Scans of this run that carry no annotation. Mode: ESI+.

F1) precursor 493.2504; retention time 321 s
1) 108.0519 <53>
2) 117.0362 <39>
3) 132.9862 <42>
4) 158.9701 <43>
5) 172.0745 <45>
6) 197.1294 <46>
7) 219.2059 <46>
8) 238.2213 <48>
9) 243.1233 <41>
10) 288.9269 <41>
11) 311.2570 <52>
12) 337.1076 <46>
13) 383.1827 <48>
14) 419.1903 <40>
15) 425.1258 <100>
16) 442.1849 <80>
17) 470.2013 <50>
18) 491.3188 <44>

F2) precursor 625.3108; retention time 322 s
1) 176.1228 <51>
2) 215.0934 <57>
3) 232.0913 <55>
4) 243.1231 <57>
5) 255.0493 <48>
6) 328.0505 <52>
7) 331.1753 <57>
8) 353.2729 <52>
9) 371.1683 <100>
10) 449.9467 <48>
11) 491.4042 <49>
12) 492.8123 <47>
13) 513.2564 <51>
14) 516.7864 <51>
15) 522.9947 <67>
16) 523.2296 <46>
17) 540.1269 <59>
18) 622.4404 <80>

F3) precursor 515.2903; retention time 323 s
1) 133.0858 <23>
2) 165.0901 <50>
3) 177.1128 <21>
4) 209.1172 <35>
5) 210.1230 <28>
6) 211.1287 <18>
7) 221.1431 <23>
8) 226.9519 <17>
9) 233.1888 <68>
10) 277.2161 <75>
11) 278.2182 <19>
12) 315.1783 <17>
13) 321.2409 <34>
14) 351.1299 <18>
15) 359.2136 <29>
16) 403.2325 <100>
17) 404.2400 <43>
18) 513.3006 <48>

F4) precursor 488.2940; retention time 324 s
1) 121.0679 <15>
2) 135.1173 <7>
3) 145.0852 <7>
4) 255.1355 <8>
5) 277.2137 <9>
6) 321.2641 <8>
7) 359.2070 <55>
8) 360.2117 <12>
9) 378.9454 <7>
10) 383.1597 <7>
11) 385.1630 <7>
12) 406.1735 <8>
13) 424.1832 <7>
14) 437.1869 <12>
15) 466.7176 <7>
16) 471.3290 <100>
17) 472.3340 <13>
18) 474.3443 <7>

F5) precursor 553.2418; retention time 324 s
1) 132.0563 <64>
2) 240.9008 <64>
3) 277.1093 <73>
4) 301.9411 <73>
5) 325.4037 <59>
6) 327.1253 <56>
7) 351.8200 <64>
8) 412.3623 <68>
9) 463.9405 <60>
10) 473.1143 <59>
11) 486.8867 <59>
12) 495.2941 <59>
13) 505.7060 <73>
14) 509.2776 <84>
15) 510.2788 <100>
16) 513.5128 <56>
17) 530.7533 <60>
18) 544.2882 <72>

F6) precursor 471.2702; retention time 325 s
1) 121.0655 <14>
2) 133.0852 <19>
3) 147.0784 <6>
4) 165.0559 <6>
5) 165.0932 <24>
6) 177.1129 <19>
7) 191.1028 <9>
8) 209.1528 <6>
9) 233.1908 <16>
10) 253.1435 <6>
11) 277.2167 <29>
12) 278.2161 <11>
13) 315.1816 <8>
14) 321.2423 <10>
15) 359.2072 <100>
16) 360.2091 <27>
17) 361.2034 <9>
18) 427.2997 <6>

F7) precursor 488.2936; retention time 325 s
1) 133.0869 <12>
2) 155.0693 <8>
3) 165.0929 <7>
4) 233.1909 <7>
5) 277.2158 <16>
6) 288.9216 <11>
7) 359.2057 <58>
8) 360.2079 <13>
9) 366.1469 <8>
10) 381.1874 <7>
11) 383.1504 <7>
12) 401.1621 <7>
13) 419.1711 <14>
14) 442.1920 <11>
15) 443.1995 <7>
16) 471.3305 <100>
17) 472.3354 <21>
18) 473.3372 <9>

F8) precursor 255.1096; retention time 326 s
1) 100.9899 <25>
2) 110.0299 <31>
3) 113.0602 <25>
4) 117.0327 <34>
5) 118.0457 <24>
6) 125.1296 <24>
7) 139.1504 <26>
8) 145.0168 <24>
9) 163.0678 <29>
10) 181.0338 <27>
11) 189.0420 <98>
12) 207.0541 <51>
13) 215.1400 <32>
14) 233.0710 <100>
15) 233.1283 <71>
16) 234.1114 <30>
17) 235.0684 <25>
18) 242.1342 <49>

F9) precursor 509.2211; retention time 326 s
1) 149.1321 <72>
2) 171.1152 <69>
3) 189.0369 <85>
4) 209.1180 <72>
5) 213.0380 <74>
6) 277.1529 <80>
7) 310.0154 <83>
8) 398.7103 <75>
9) 406.6681 <91>
10) 412.1355 <88>
11) 425.1508 <74>
12) 442.1930 <100>
13) 454.1263 <77>
14) 458.1507 <78>
15) 470.6584 <72>
16) 476.8908 <89>
17) 507.2367 <83>
18) 507.3308 <74>

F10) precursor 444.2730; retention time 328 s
1) 113.1449 <5>
2) 119.0445 <5>
3) 131.0520 <5>
4) 177.1184 <9>
5) 209.1153 <6>
6) 221.1378 <8>
7) 233.1921 <12>
8) 253.1463 <8>
9) 277.2156 <11>
10) 315.1801 <84>
11) 316.1814 <12>
12) 317.1889 <10>
13) 383.1610 <6>
14) 420.2090 <7>
15) 427.3041 <100>
16) 428.3064 <33>
17) 429.3088 <10>
18) 442.1918 <6>

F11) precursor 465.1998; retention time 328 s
1) 134.0922 <36>
2) 149.9863 <47>
3) 220.1125 <33>
4) 255.1406 <100>
5) 286.1110 <36>
6) 290.1471 <34>
7) 307.1633 <34>
8) 312.8775 <35>
9) 352.1930 <34>
10) 353.8716 <34>
11) 359.0295 <37>
12) 365.1485 <34>
13) 366.1469 <57>
14) 406.1670 <38>
15) 419.1772 <46>
16) 441.1562 <40>
17) 442.1935 <51>
18) 463.3360 <34>

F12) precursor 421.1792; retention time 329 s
1) 149.0278 <65>
2) 204.0563 <57>
3) 233.1324 <62>
4) 288.9149 <63>
5) 307.1606 <65>
6) 341.1606 <59>
7) 353.1385 <67>
8) 360.1466 <75>
9) 361.2425 <100>
10) 368.0667 <78>
11) 374.6850 <62>
12) 384.2081 <67>
13) 401.1668 <49>
14) 410.1348 <60>
15) 419.2855 <67>

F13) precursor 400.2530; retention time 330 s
1) 93.0714 <7>
2) 121.0669 <11>
3) 122.0706 <8>
4) 131.0317 <7>
5) 163.1114 <6>
6) 165.0904 <21>
7) 181.9779 <8>
8) 227.1320 <10>
9) 233.1236 <13>
10) 256.9122 <6>
11) 271.1526 <100>
12) 272.1559 <9>
13) 275.1851 <8>
14) 320.2131 <6>
15) 337.2178 <7>
16) 383.2795 <43>
17) 384.2811 <9>
18) 384.6610 <7>

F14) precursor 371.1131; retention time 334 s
1) 174.0539 <31>
2) 220.9303 <31>
3) 227.1561 <31>
4) 266.1505 <31>
5) 284.9987 <31>
6) 293.2131 <36>
7) 316.0539 <33>
8) 328.1559 <36>
9) 337.1122 <35>
10) 338.0371 <31>
11) 341.6575 <36>
12) 345.2089 <100>
13) 346.2079 <35>
14) 346.2408 <35>
15) 348.0648 <37>
16) 362.1741 <39>
17) 368.2468 <31>
18) 369.2269 <33>

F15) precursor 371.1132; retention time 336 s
1) 146.8839 <25>
2) 156.0141 <25>
3) 169.0296 <30>
4) 171.0171 <30>
5) 253.1283 <25>
6) 293.9908 <27>
7) 298.0956 <26>
8) 299.1031 <36>
9) 299.9158 <24>
10) 311.2968 <24>
11) 327.1994 <100>
12) 328.2024 <42>
13) 329.6539 <26>
14) 337.0285 <33>
15) 345.2123 <36>
16) 346.2097 <78>
17) 347.2056 <61>
18) 351.3508 <26>

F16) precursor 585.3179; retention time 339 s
1) 109.0638 <26>
2) 173.0863 <32>
3) 281.2018 <39>
4) 376.7678 <32>
5) 443.7474 <38>
6) 448.9517 <29>
7) 455.8969 <28>
8) 468.0124 <29>
9) 471.2952 <27>
10) 494.0019 <30>
11) 512.5123 <35>
12) 521.8111 <32>
13) 570.0626 <31>
14) 581.8766 <34>
15) 582.3642 <100>
16) 583.3057 <39>
17) 583.3804 <45>
18) 583.7741 <26>

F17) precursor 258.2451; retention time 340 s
1) 72.9645 <37>
2) 122.1057 <44>
3) 128.1485 <41>
4) 133.1057 <100>
5) 140.9142 <41>
6) 148.0990 <42>
7) 157.1292 <41>
8) 164.1497 <38>
9) 174.0247 <37>
10) 187.0753 <51>
11) 188.9908 <41>
12) 211.1634 <41>
13) 213.0993 <49>
14) 237.2214 <41>
15) 246.1485 <40>
16) 248.1693 <64>
17) 256.2645 <92>
18) 256.2952 <83>

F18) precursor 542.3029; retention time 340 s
1) 173.1334 <26>
2) 199.0845 <24>
3) 305.2521 <24>
4) 310.0299 <24>
5) 374.1461 <30>
6) 378.2099 <26>
7) 383.1651 <27>
8) 386.9276 <24>
9) 419.6920 <26>
10) 470.2104 <27>
11) 481.1725 <28>
12) 498.5187 <34>
13) 498.9987 <23>
14) 507.4930 <30>
15) 510.5143 <26>
16) 513.6211 <25>
17) 539.3469 <100>
18) 540.3494 <47>

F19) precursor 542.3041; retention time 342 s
1) 231.1225 <26>
2) 243.1204 <20>
3) 304.1996 <19>
4) 308.0465 <26>
5) 332.1903 <22>
6) 337.1810 <22>
7) 356.0612 <20>
8) 371.1674 <32>
9) 383.1510 <20>
10) 420.1689 <21>
11) 463.8672 <23>
12) 470.2578 <18>
13) 493.0823 <24>
14) 498.5035 <43>
15) 500.1815 <20>
16) 538.3531 <20>
17) 539.3444 <100>
18) 540.3541 <35>

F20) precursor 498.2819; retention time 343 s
1) 158.9651 <18>
2) 226.9548 <16>
3) 257.1352 <18>
4) 271.1136 <17>
5) 284.9881 <18>
6) 348.2980 <18>
7) 369.2165 <21>
8) 371.1633 <24>
9) 389.1301 <18>
10) 409.2206 <17>
11) 414.7415 <18>
12) 415.1711 <19>
13) 432.7836 <17>
14) 461.1685 <17>
15) 494.3130 <33>
16) 494.7758 <16>
17) 495.3205 <100>
18) 496.3176 <44>

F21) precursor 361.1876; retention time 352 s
1) 126.0190 <84>
2) 141.1523 <91>
3) 141.8197 <66>
4) 158.9219 <84>
5) 158.9646 <67>
6) 181.1941 <78>
7) 189.0392 <72>
8) 193.0877 <69>
9) 210.2095 <67>
10) 218.0180 <64>
11) 232.0937 <69>
12) 278.8964 <79>
13) 296.1592 <90>
14) 309.0974 <100>
15) 322.8018 <71>
16) 325.1764 <66>
17) 359.2206 <81>
18) 359.3112 <76>

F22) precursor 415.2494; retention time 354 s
1) 138.9225 <49>
2) 148.0046 <70>
3) 179.0657 <65>
4) 214.9295 <46>
5) 281.2441 <45>
6) 314.0638 <65>
7) 320.2117 <46>
8) 321.1350 <49>
9) 326.3077 <49>
10) 333.9249 <51>
11) 344.1761 <60>
12) 371.1602 <100>
13) 372.1531 <44>
14) 372.2113 <47>
15) 375.1692 <59>
16) 381.0502 <74>
17) 412.2397 <44>
18) 412.3204 <60>

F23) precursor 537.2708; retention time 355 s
1) 155.0677 <62>
2) 216.0306 <69>
3) 271.1553 <87>
4) 337.0519 <75>
5) 401.1567 <64>
6) 405.2641 <70>
7) 406.1739 <62>
8) 425.2156 <66>
9) 464.2046 <69>
10) 466.3549 <87>
11) 467.2104 <66>
12) 468.1915 <66>
13) 477.2201 <79>
14) 498.7523 <100>
15) 512.7397 <82>
16) 518.3107 <64>
17) 535.2600 <67>
18) 535.3250 <80>

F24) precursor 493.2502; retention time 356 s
1) 155.0738 <54>
2) 186.0853 <57>
3) 243.2310 <46>
4) 257.2459 <79>
5) 313.2746 <62>
6) 331.2777 <85>
7) 335.1840 <46>
8) 367.1454 <45>
9) 381.1909 <100>
10) 383.1502 <44>
11) 385.2174 <45>
12) 401.1645 <58>
13) 403.1557 <62>
14) 419.1735 <48>
15) 424.1773 <44>
16) 441.4014 <45>
17) 457.1364 <59>
18) 491.3031 <66>

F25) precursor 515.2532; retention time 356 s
1) 166.0974 <61>
2) 252.9018 <58>
3) 277.2109 <58>
4) 291.1944 <55>
5) 318.1462 <59>
6) 321.1772 <62>
7) 322.3193 <59>
8) 327.1240 <66>
9) 371.1638 <58>
10) 401.1645 <100>
11) 404.9115 <67>
12) 409.0742 <68>
13) 411.1776 <61>
14) 456.6771 <71>
15) 457.1917 <59>
16) 465.8049 <55>
17) 495.2271 <55>
18) 512.3481 <71>

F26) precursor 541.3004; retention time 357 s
1) 181.1298 <31>
2) 191.1434 <23>
3) 240.2241 <22>
4) 245.2056 <25>
5) 266.1459 <34>
6) 292.1699 <26>
7) 346.7686 <20>
8) 349.9588 <21>
9) 395.9806 <20>
10) 408.1251 <24>
11) 485.3436 <28>
12) 510.6157 <34>
13) 526.1909 <24>
14) 530.8247 <26>
15) 538.2081 <24>
16) 538.3389 <50>
17) 539.3528 <100>
18) 539.3602 <47>

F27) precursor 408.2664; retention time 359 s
1) 135.0521 <20>
2) 159.0174 <21>
3) 169.8393 <17>
4) 206.9022 <19>
5) 228.8737 <21>
6) 232.2121 <19>
7) 242.9210 <18>
8) 266.1460 <17>
9) 291.2388 <32>
10) 295.1775 <21>
11) 340.6526 <31>
12) 343.1987 <18>
13) 371.1618 <65>
14) 383.1624 <18>
15) 385.1514 <25>
16) 405.2611 <92>
17) 406.2061 <21>
18) 406.2652 <100>

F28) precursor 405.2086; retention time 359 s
1) 171.0629 <59>
2) 178.9700 <70>
3) 188.0203 <58>
4) 214.9179 <68>
5) 248.7895 <58>
6) 292.9528 <62>
7) 314.1592 <74>
8) 323.1704 <97>
9) 338.2257 <70>
10) 347.1505 <61>
11) 365.1435 <61>
12) 365.3055 <62>
13) 375.6706 <64>
14) 387.1847 <61>
15) 388.1837 <61>
16) 401.1754 <74>
17) 401.2087 <59>
18) 403.7036 <100>

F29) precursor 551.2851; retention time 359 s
1) 150.0567 <100>
2) 155.0702 <68>
3) 156.0356 <65>
4) 287.1411 <74>
5) 288.9208 <80>
6) 311.2704 <68>
7) 365.1663 <89>
8) 366.1403 <66>
9) 401.1688 <77>
10) 418.8839 <77>
11) 455.1947 <62>
12) 465.2444 <68>
13) 466.2563 <69>
14) 470.2045 <89>
15) 473.3336 <68>
16) 528.5124 <86>
17) 535.1246 <72>
18) 549.3372 <97>

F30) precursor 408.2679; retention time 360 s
1) 133.0638 <19>
2) 182.8289 <15>
3) 207.2085 <16>
4) 226.9571 <15>
5) 313.1829 <16>
6) 318.9098 <14>
7) 346.1834 <14>
8) 350.2007 <14>
9) 365.0330 <17>
10) 366.1401 <15>
11) 366.7076 <15>
12) 371.1573 <39>
13) 391.2513 <14>
14) 395.3315 <17>
15) 402.7164 <15>
16) 404.6776 <14>
17) 405.2614 <100>
18) 406.2659 <57>

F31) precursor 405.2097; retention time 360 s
1) 128.0374 <23>
2) 131.0676 <23>
3) 138.0748 <29>
4) 145.8454 <23>
5) 155.0305 <28>
6) 248.9023 <23>
7) 290.1429 <21>
8) 308.2655 <28>
9) 336.1174 <23>
10) 365.1480 <27>
11) 365.3108 <100>
12) 377.2030 <24>
13) 381.3221 <27>
14) 387.1531 <28>
15) 397.1535 <26>
16) 398.0025 <32>
17) 403.1837 <27>
18) 403.2513 <34>

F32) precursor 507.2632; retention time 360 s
1) 127.0370 <76>
2) 142.0592 <70>
3) 143.0879 <88>
4) 185.0688 <78>
5) 243.1180 <70>
6) 246.0538 <82>
7) 264.8749 <70>
8) 287.1579 <75>
9) 332.2870 <69>
10) 366.1934 <78>
11) 382.1891 <69>
12) 399.1387 <78>
13) 401.1606 <70>
14) 408.3201 <87>
15) 439.1512 <96>
16) 451.8687 <70>
17) 460.1906 <100>
18) 505.3132 <78>

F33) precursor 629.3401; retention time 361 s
1) 166.1359 <21>
2) 169.0958 <19>
3) 171.0602 <18>
4) 201.1526 <19>
5) 244.9222 <17>
6) 340.3146 <17>
7) 349.2853 <23>
8) 351.0987 <17>
9) 371.1578 <17>
10) 408.3274 <17>
11) 409.3299 <19>
12) 420.1838 <18>
13) 446.5333 <21>
14) 453.3242 <17>
15) 543.0984 <22>
16) 557.7706 <18>
17) 577.4623 <17>
18) 627.4005 <100>

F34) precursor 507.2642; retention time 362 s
1) 136.9362 <27>
2) 155.0671 <28>
3) 171.0656 <23>
4) 184.1064 <25>
5) 215.1045 <27>
6) 227.1279 <29>
7) 243.1194 <32>
8) 283.1125 <24>
9) 285.2626 <28>
10) 307.0892 <30>
11) 319.9945 <31>
12) 352.9018 <26>
13) 354.8782 <26>
14) 367.1383 <25>
15) 401.1686 <35>
16) 408.3279 <26>
17) 503.0988 <23>
18) 505.3122 <100>

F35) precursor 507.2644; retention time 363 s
1) 112.0489 <39>
2) 155.0674 <38>
3) 171.0624 <67>
4) 172.0742 <32>
5) 183.0999 <38>
6) 188.0667 <34>
7) 199.0959 <51>
8) 215.0907 <58>
9) 243.1213 <44>
10) 259.1112 <54>
11) 262.9551 <37>
12) 291.1439 <34>
13) 344.1431 <32>
14) 361.2756 <35>
15) 371.1579 <52>
16) 381.1890 <42>
17) 426.1314 <34>
18) 505.3106 <100>

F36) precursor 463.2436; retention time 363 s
1) 127.0375 <100>
2) 144.9650 <43>
3) 161.0942 <45>
4) 171.0664 <39>
5) 185.0798 <43>
6) 199.0909 <66>
7) 205.1088 <51>
8) 215.0898 <49>
9) 222.9761 <43>
10) 244.1259 <39>
11) 363.3170 <46>
12) 383.1587 <45>
13) 384.3085 <37>
14) 391.2060 <38>
15) 402.1420 <39>
16) 419.1840 <46>
17) 425.6797 <44>
18) 461.2885 <83>

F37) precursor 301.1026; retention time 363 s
1) 70.0319 <87>
2) 131.1406 <65>
3) 146.1244 <100>
4) 149.1149 <79>
5) 194.9782 <60>
6) 241.0639 <74>
7) 245.0769 <86>
8) 248.0651 <76>
9) 257.2463 <56>
10) 258.2784 <42>
11) 258.3069 <81>
12) 262.1490 <60>
13) 264.1244 <84>
14) 284.2858 <77>
15) 299.1909 <69>
16) 299.2701 <65>

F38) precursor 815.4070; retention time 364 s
1) 174.0400 <93>
2) 247.1102 <84>
3) 262.9196 <71>
4) 283.0793 <100>
5) 311.1547 <68>
6) 318.6898 <84>
7) 323.2743 <98>
8) 435.2200 <82>
9) 494.2880 <82>
10) 502.2026 <70>
11) 549.1998 <75>
12) 590.7691 <70>
13) 682.7341 <77>
14) 687.3431 <71>
15) 701.2631 <98>
16) 717.3623 <68>
17) 740.7215 <70>
18) 763.4430 <91>

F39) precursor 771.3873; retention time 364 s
1) 226.9491 <69>
2) 304.0320 <43>
3) 370.1335 <42>
4) 371.1640 <42>
5) 386.3392 <38>
6) 408.3105 <57>
7) 409.3400 <43>
8) 419.2096 <41>
9) 463.7717 <40>
10) 548.8358 <39>
11) 568.3420 <42>
12) 691.2291 <42>
13) 697.4370 <48>
14) 712.4193 <40>
15) 767.4650 <51>
16) 767.8580 <43>
17) 768.4763 <100>
18) 769.3585 <41>

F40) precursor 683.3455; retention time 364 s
1) 62.0726 <20>
2) 165.0861 <15>
3) 209.0083 <19>
4) 226.9471 <19>
5) 247.2007 <17>
6) 288.9207 <16>
7) 294.2346 <16>
8) 301.1315 <16>
9) 350.2715 <19>
10) 357.3716 <18>
11) 404.2633 <20>
12) 408.3186 <100>
13) 409.3207 <21>
14) 410.3188 <17>
15) 466.2690 <16>
16) 634.2200 <17>
17) 651.3414 <15>
18) 681.3435 <17>

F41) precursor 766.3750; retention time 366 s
1) 121.1002 <62>
2) 227.0738 <68>
3) 269.9670 <66>
4) 293.2352 <51>
5) 301.1512 <55>
6) 349.0360 <53>
7) 372.1534 <56>
8) 424.8953 <77>
9) 456.3156 <50>
10) 489.2745 <57>
11) 535.3588 <53>
12) 550.3546 <55>
13) 607.4045 <98>
14) 669.4104 <100>
15) 671.4356 <56>
16) 692.2491 <52>
17) 735.4320 <51>
18) 749.2034 <55>

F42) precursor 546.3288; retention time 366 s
1) 133.0936 <28>
2) 135.0011 <29>
3) 186.0906 <28>
4) 199.0892 <25>
5) 222.9638 <36>
6) 263.1257 <35>
7) 265.9218 <37>
8) 291.2317 <43>
9) 302.1473 <28>
10) 315.1824 <32>
11) 393.1544 <26>
12) 403.2440 <32>
13) 419.1848 <26>
14) 529.3725 <100>
15) 530.2927 <33>
16) 543.3135 <45>
17) 543.3466 <38>
18) 544.2872 <38>

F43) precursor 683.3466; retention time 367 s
1) 142.0903 <23>
2) 217.0939 <22>
3) 219.1009 <21>
4) 221.0669 <21>
5) 262.1106 <28>
6) 268.1693 <21>
7) 317.1893 <25>
8) 407.2941 <21>
9) 408.3209 <100>
10) 408.3871 <22>
11) 409.3156 <54>
12) 499.7624 <22>
13) 505.7408 <24>
14) 546.8433 <21>
15) 601.3159 <22>
16) 677.3019 <23>
17) 681.0823 <21>
18) 681.4888 <23>

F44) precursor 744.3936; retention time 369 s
1) 151.1461 <41>
2) 179.1793 <30>
3) 189.1630 <20>
4) 190.1717 <20>
5) 207.1756 <50>
6) 226.9518 <22>
7) 252.1439 <21>
8) 276.2289 <74>
9) 277.2372 <23>
10) 284.9612 <20>
11) 304.2243 <100>
12) 305.2299 <84>
13) 306.2296 <32>
14) 322.2393 <32>
15) 466.8421 <22>
16) 528.3782 <25>
17) 593.0991 <21>
18) 613.8333 <27>

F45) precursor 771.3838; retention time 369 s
1) 174.9682 <6>
2) 270.9858 <6>
3) 276.2586 <6>
4) 288.9182 <6>
5) 298.9851 <6>
6) 420.1525 <6>
7) 441.2917 <7>
8) 463.2505 <6>
9) 513.8102 <6>
10) 551.3544 <8>
11) 575.3097 <6>
12) 624.4091 <6>
13) 670.4267 <7>
14) 672.4285 <6>
15) 767.4759 <100>
16) 768.4784 <64>
17) 769.4763 <24>
18) 769.5707 <7>

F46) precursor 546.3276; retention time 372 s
1) 165.0918 <26>
2) 178.1277 <23>
3) 199.0936 <26>
4) 215.0906 <44>
5) 219.0454 <15>
6) 247.2046 <50>
7) 248.2068 <29>
8) 291.2294 <22>
9) 311.2555 <18>
10) 335.2556 <17>
11) 343.2072 <17>
12) 403.2352 <44>
13) 425.2171 <23>
14) 465.2448 <67>
15) 529.3730 <100>
16) 530.3835 <63>
17) 531.3757 <26>
18) 543.3246 <19>

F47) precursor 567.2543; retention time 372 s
1) 105.0860 <52>
2) 259.1013 <50>
3) 301.1414 <100>
4) 310.2787 <65>
5) 316.1596 <54>
6) 318.0091 <61>
7) 323.0034 <60>
8) 374.8392 <70>
9) 393.6652 <60>
10) 405.2455 <51>
11) 409.2328 <55>
12) 419.9978 <58>
13) 492.9764 <51>
14) 524.2939 <90>
15) 541.8076 <70>
16) 548.5535 <51>
17) 563.3647 <51>
18) 564.3145 <54>

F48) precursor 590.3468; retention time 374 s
1) 93.0772 <46>
2) 133.0871 <46>
3) 140.1407 <46>
4) 155.0660 <49>
5) 165.0894 <40>
6) 221.1387 <60>
7) 243.1083 <50>
8) 248.2066 <40>
9) 291.2285 <66>
10) 370.9973 <42>
11) 378.1950 <41>
12) 408.3163 <49>
13) 429.2649 <41>
14) 573.3995 <100>
15) 587.3468 <42>
16) 587.3885 <59>
17) 588.3658 <43>
18) 588.5009 <42>

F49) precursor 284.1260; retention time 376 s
1) 101.0263 <37>
2) 111.0344 <30>
3) 136.0095 <33>
4) 155.0660 <35>
5) 161.0622 <42>
6) 163.1103 <31>
7) 163.1522 <32>
8) 189.0428 <100>
9) 191.0372 <56>
10) 196.0949 <29>
11) 207.0521 <32>
12) 207.2068 <29>
13) 225.0678 <32>
14) 233.0685 <51>
15) 235.0936 <34>
16) 262.1522 <45>
17) 277.1011 <40>
18) 281.1789 <32>

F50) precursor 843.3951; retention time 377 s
1) 120.9849 <81>
2) 127.0807 <91>
3) 155.0660 <97>
4) 156.1131 <72>
5) 307.1642 <78>
6) 393.1529 <79>
7) 456.2248 <81>
8) 460.2330 <71>
9) 536.3017 <71>
10) 647.4152 <91>
11) 704.7747 <100>
12) 758.4791 <74>
13) 795.6505 <98>
14) 804.1143 <72>
15) 808.3347 <71>
16) 810.3386 <81>
17) 838.8957 <76>
18) 841.1794 <79>

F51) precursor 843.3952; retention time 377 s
1) 226.9461 <100>
2) 282.1437 <82>
3) 295.9621 <68>
4) 385.1764 <56>
5) 393.3221 <69>
6) 418.8896 <65>
7) 478.9669 <56>
8) 507.3223 <54>
9) 601.6690 <56>
10) 668.1794 <54>
11) 683.7404 <56>
12) 691.0910 <61>
13) 719.6210 <57>
14) 773.0643 <57>
15) 781.7078 <61>
16) 787.0464 <96>
17) 817.4506 <58>
18) 819.3975 <53>

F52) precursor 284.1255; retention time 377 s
1) 145.0174 <74>
2) 161.0647 <55>
3) 163.0301 <72>
4) 165.1661 <51>
5) 169.0474 <63>
6) 170.0164 <66>
7) 186.1595 <55>
8) 187.0755 <66>
9) 189.0456 <57>
10) 191.0260 <67>
11) 197.0198 <64>
12) 198.8909 <75>
13) 207.0577 <53>
14) 222.9917 <51>
15) 233.0712 <100>
16) 237.1787 <58>
17) 251.0711 <62>
18) 265.2487 <55>

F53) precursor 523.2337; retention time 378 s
1) 123.0773 <74>
2) 156.0809 <79>
3) 186.0726 <58>
4) 188.9991 <79>
5) 250.1230 <64>
6) 311.3173 <69>
7) 327.2359 <81>
8) 371.4225 <61>
9) 379.0387 <60>
10) 379.1859 <61>
11) 458.1773 <68>
12) 470.4956 <67>
13) 479.2590 <85>
14) 503.9807 <74>
15) 509.3707 <65>
16) 520.3263 <78>
17) 521.3134 <72>
18) 521.3627 <100>

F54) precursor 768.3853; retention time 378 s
1) 226.9537 <14>
2) 268.3036 <15>
3) 284.1560 <12>
4) 287.3076 <13>
5) 308.2739 <12>
6) 449.0575 <14>
7) 477.3396 <12>
8) 524.3919 <13>
9) 550.3636 <12>
10) 623.3954 <12>
11) 654.8581 <15>
12) 658.1669 <12>
13) 669.4233 <15>
14) 670.4148 <15>
15) 671.4271 <18>
16) 712.1729 <14>
17) 745.2313 <17>
18) 766.4654 <100>

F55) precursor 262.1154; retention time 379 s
1) 145.0184 <40>
2) 165.0333 <36>
3) 167.0768 <41>
4) 168.0685 <44>
5) 171.0351 <37>
6) 183.0668 <46>
7) 189.0420 <64>
8) 207.0535 <58>
9) 215.0619 <43>
10) 219.0944 <33>
11) 222.1281 <36>
12) 233.0673 <96>
13) 236.0892 <40>
14) 240.1429 <100>
15) 241.2751 <33>
16) 249.0795 <44>
17) 249.1486 <38>
18) 256.1539 <33>

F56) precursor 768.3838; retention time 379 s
1) 171.0377 <10>
2) 226.9493 <10>
3) 243.0928 <11>
4) 372.1656 <9>
5) 375.2328 <11>
6) 394.3120 <11>
7) 395.3178 <10>
8) 401.1907 <11>
9) 485.3452 <12>
10) 503.3738 <10>
11) 515.2782 <9>
12) 522.8170 <9>
13) 551.6765 <13>
14) 557.1393 <12>
15) 672.4432 <10>
16) 692.7612 <13>
17) 737.4749 <14>
18) 766.4707 <100>

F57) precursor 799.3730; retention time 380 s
1) 194.9462 <100>
2) 289.3593 <63>
3) 303.1779 <67>
4) 386.1975 <71>
5) 389.2182 <75>
6) 403.1949 <63>
7) 408.3132 <65>
8) 416.2445 <62>
9) 427.2400 <68>
10) 431.2801 <86>
11) 449.3583 <68>
12) 465.1732 <70>
13) 602.8184 <60>
14) 621.2878 <63>
15) 658.5876 <63>
16) 664.8322 <62>
17) 670.3538 <81>
18) 735.3911 <81>

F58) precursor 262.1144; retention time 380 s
1) 87.0173 <20>
2) 110.0430 <19>
3) 124.9924 <20>
4) 132.9868 <18>
5) 145.0183 <31>
6) 163.0273 <50>
7) 163.0458 <22>
8) 171.0277 <18>
9) 201.0159 <17>
10) 203.1515 <23>
11) 207.0583 <18>
12) 218.9226 <18>
13) 228.0843 <18>
14) 233.0677 <26>
15) 240.1395 <100>
16) 241.1477 <19>
17) 244.1586 <25>
18) 249.1443 <32>

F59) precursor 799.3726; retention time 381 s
1) 125.1460 <72>
2) 135.0531 <72>
3) 253.0369 <55>
4) 298.0204 <54>
5) 324.8922 <64>
6) 354.2068 <72>
7) 385.1840 <95>
8) 419.1804 <58>
9) 521.8817 <58>
10) 530.8658 <58>
11) 541.3469 <54>
12) 615.4347 <62>
13) 719.1007 <55>
14) 729.1026 <54>
15) 733.7736 <55>
16) 773.4766 <55>
17) 781.5382 <59>
18) 796.5093 <100>

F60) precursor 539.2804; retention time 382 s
1) 132.9892 <46>
2) 135.1248 <59>
3) 157.0002 <47>
4) 171.1189 <49>
5) 214.9137 <53>
6) 221.1571 <46>
7) 255.0254 <48>
8) 264.1296 <48>
9) 287.0085 <46>
10) 337.9393 <52>
11) 433.1973 <57>
12) 441.1252 <54>
13) 451.4869 <63>
14) 471.9184 <56>
15) 493.1951 <55>
16) 500.2863 <52>
17) 536.3146 <48>
18) 537.3389 <100>

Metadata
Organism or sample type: Cyanobacteria
Mass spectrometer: maXis
Preparation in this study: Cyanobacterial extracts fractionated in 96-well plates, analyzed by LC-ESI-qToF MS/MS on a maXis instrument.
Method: LC-ESI-qToF MS/MS, maXis
Title: Cyanobacteria
